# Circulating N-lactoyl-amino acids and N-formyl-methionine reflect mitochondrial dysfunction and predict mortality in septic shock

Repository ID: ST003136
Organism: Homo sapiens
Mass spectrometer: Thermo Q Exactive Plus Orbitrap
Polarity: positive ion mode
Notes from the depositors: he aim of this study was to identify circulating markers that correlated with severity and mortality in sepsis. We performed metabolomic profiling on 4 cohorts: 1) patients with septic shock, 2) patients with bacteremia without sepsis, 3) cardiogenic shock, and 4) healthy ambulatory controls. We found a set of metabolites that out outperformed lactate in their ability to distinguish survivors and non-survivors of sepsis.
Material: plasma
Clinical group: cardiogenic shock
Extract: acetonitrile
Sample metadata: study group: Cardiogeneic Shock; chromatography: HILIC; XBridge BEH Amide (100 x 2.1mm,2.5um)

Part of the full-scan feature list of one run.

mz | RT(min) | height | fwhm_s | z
191.017 | 5.25 | 5.3e5 | 7 | -
308.141 | 5.25 | 5.2e5 | 4 | -
202.082 | 5.25 | 4.4e5 | 5 | -
198.124 | 5.25 | 4.0e5 | 4 | -
164.092 | 5.25 | 3.7e5 | 6 | -
215.139 | 5.25 | 3.0e5 | 20 | -
129.066 | 5.25 | 2.9e5 | 24 | -
343.063 | 5.25 | 2.7e5 | 5 | -
191.102 | 5.25 | 2.7e5 | 5 | -
283.140 | 5.25 | 2.4e5 | 5 | -
202.101 | 5.25 | 2.3e5 | 5 | -
248.088 | 5.25 | 1.9e5 | 7 | -
349.150 | 5.25 | 1.8e5 | 5 | -
412.196 | 5.25 | 1.6e5 | 5 | -
359.046 | 5.25 | 1.5e5 | 4 | -
271.092 | 5.25 | 1.5e5 | 4 | -
231.093 | 5.25 | 1.5e5 | 5 | -
720.364 | 5.25 | 1.4e5 | 5 | -
760.583 | 5.25 | 1.1e5 | 14 | -
369.199 | 5.25 | 1.1e5 | 4 | -
136.062 | 5.25 | 9.9e4 | 13 | -
782.567 | 5.25 | 9.8e4 | 35 | -
180.069 | 5.25 | 8.4e4 | 7 | -
194.102 | 5.25 | 7.5e4 | 17 | -
139.050 | 5.25 | 6.2e4 | 16 | -
101.071 | 5.25 | 6.0e4 | 19 | -
334.139 | 5.27 | 5.4e5 | 6 | -
205.118 | 5.27 | 4.3e5 | 8 | -
636.343 | 5.27 | 2.9e5 | 5 | -
147.113 | 5.27 | 2.8e5 | 18 | -
190.107 | 5.27 | 2.3e5 | 9 | -
110.071 | 5.27 | 1.8e5 | 15 | -
285.156 | 5.27 | 1.6e5 | 5 | -
265.031 | 5.27 | 1.5e5 | 8 | -
161.038 | 5.27 | 1.3e5 | 5 | -
188.092 | 5.27 | 1.1e5 | 14 | -
110.060 | 5.27 | 9.5e4 | 12 | -
192.102 | 5.27 | 8.7e4 | 8 | -
72.044 | 5.27 | 7.7e4 | 42 | -
190.144 | 5.27 | 6.5e4 | 6 | -
